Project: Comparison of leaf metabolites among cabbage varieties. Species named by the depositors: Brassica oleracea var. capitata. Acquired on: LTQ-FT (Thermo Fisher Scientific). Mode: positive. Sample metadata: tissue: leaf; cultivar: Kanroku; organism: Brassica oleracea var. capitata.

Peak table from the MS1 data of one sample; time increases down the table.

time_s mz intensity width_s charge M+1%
997 709.197 2.2e4 8 - -
997 356.110 1.6e4 7 - -
997 372.119 1.0e4 11 - -
997 611.215 6.9e3 7 - -
1001 810.453 8.2e3 136 - -
1002 308.000 1.2e4 24 - -
1002 610.296 1.0e4 20 - -
1004 381.035 2.4e4 17 - -
1004 382.029 1.3e4 12 - -
1004 195.088 7.8e3 24 - -
1007 223.484 7.7e3 56 - -
1007 540.604 6.4e3 22 - -
1009 1146.752 1.7e4 18 1 69
1009 198.185 1.0e4 22 - -
1009 1102.619 6.4e3 15 - -
1011 641.270 1.4e4 37 - -
1011 834.408 9.3e3 15 - -
1011 1121.732 7.8e3 15 - -
1012 1140.653 1.1e4 11 - -
1012 812.419 7.4e3 17 - -
1012 811.439 6.8e3 64 - -
1014 469.353 3.5e4 31 - -
1014 1124.681 3.4e4 24 1 36
1016 300.200 2.1e4 9 - -
1016 308.000 9.4e3 9 - -
1018 290.113 2.9e4 6 - -
1018 493.117 1.1e4 20 - -
1020 354.191 4.6e4 7 - -
1020 380.037 1.5e4 24 - -
1020 249.206 1.4e4 22 - -
1020 1139.651 1.2e4 19 - -
1022 206.100 4.8e4 5 - -
1022 381.035 2.0e4 16 - -
1022 224.185 1.6e4 46 - -
1023 612.207 2.9e4 13 - -
1023 495.113 1.6e4 20 - -
1023 223.486 1.2e4 11 - -
1023 811.877 8.4e3 24 - -
1025 205.099 4.1e4 9 - -
1025 1305.785 2.2e4 7 - -
1025 551.351 2.0e4 9 - -
1025 308.000 1.6e4 10 - -
1025 205.091 1.4e4 10 - -
1025 198.185 1.4e4 29 - -
1025 610.296 8.9e3 34 - -
1027 857.200 4.4e4 10 - -
1027 483.119 2.6e4 17 - -
1027 1495.793 1.8e4 39 - -
1027 653.172 1.4e4 11 - -
1029 653.131 3.2e4 10 1 31
1029 377.032 1.5e4 172 - -
1029 573.201 1.5e4 12 - -
1033 1057.341 3.1e4 12 1 49
1033 195.087 7.9e3 27 - -
1035 369.102 4.8e4 12 - -
1035 931.182 4.0e4 7 1 35
1035 914.156 2.8e4 8 - -
1035 544.014 2.3e4 12 - -
1035 555.053 2.2e4 10 - -
1035 1034.444 2.0e4 12 2 106
1035 382.029 1.8e4 26 - -
1035 834.200 1.7e4 8 - -
1035 249.206 1.5e4 21 - -
1037 381.035 2.1e4 7 - -
1037 1043.460 1.4e4 10 - -
1038 1121.731 1.1e4 18 - -
1038 811.902 9.2e3 26 - -
1038 207.159 7.5e3 13 - -
1040 199.029 1.2e4 22 - -
1040 819.414 8.8e3 17 - -
1040 223.486 8.2e3 31 - -
1042 236.184 5.1e4 12 - -
1042 469.347 7.9e3 34 - -
1044 224.185 1.5e4 10 - -
1044 540.593 6.4e3 38 - -
1046 540.612 4.7e4 91 - -
1046 1146.753 2.4e4 17 1 70
1046 470.356 2.0e4 45 - -
1046 316.212 1.4e4 10 - -
1046 309.997 1.1e4 38 - -
1048 378.039 4.1e4 154 - -
1048 198.185 1.1e4 9 - -
1050 420.149 1.3e4 10 - -
1050 549.180 1.2e4 13 - -
1050 612.289 8.1e3 15 - -
1052 566.187 1.9e4 9 - -
1052 1118.764 7.2e3 63 - -
1052 640.286 6.9e3 26 - -
1053 224.185 1.4e4 11 - -
1053 493.116 1.2e4 9 - -
1053 1104.705 1.0e4 90 - -
1053 391.284 9.3e3 93 - -
1055 551.351 3.3e4 66 - -
1055 351.166 2.5e4 8 - -
1055 610.273 1.4e4 23 - -
1057 381.035 2.2e4 29 - -
1057 294.263 1.2e4 8 - -
1060 374.144 3.9e4 8 - -
1060 988.970 1.6e4 11 - -
1060 495.113 1.1e4 31 - -
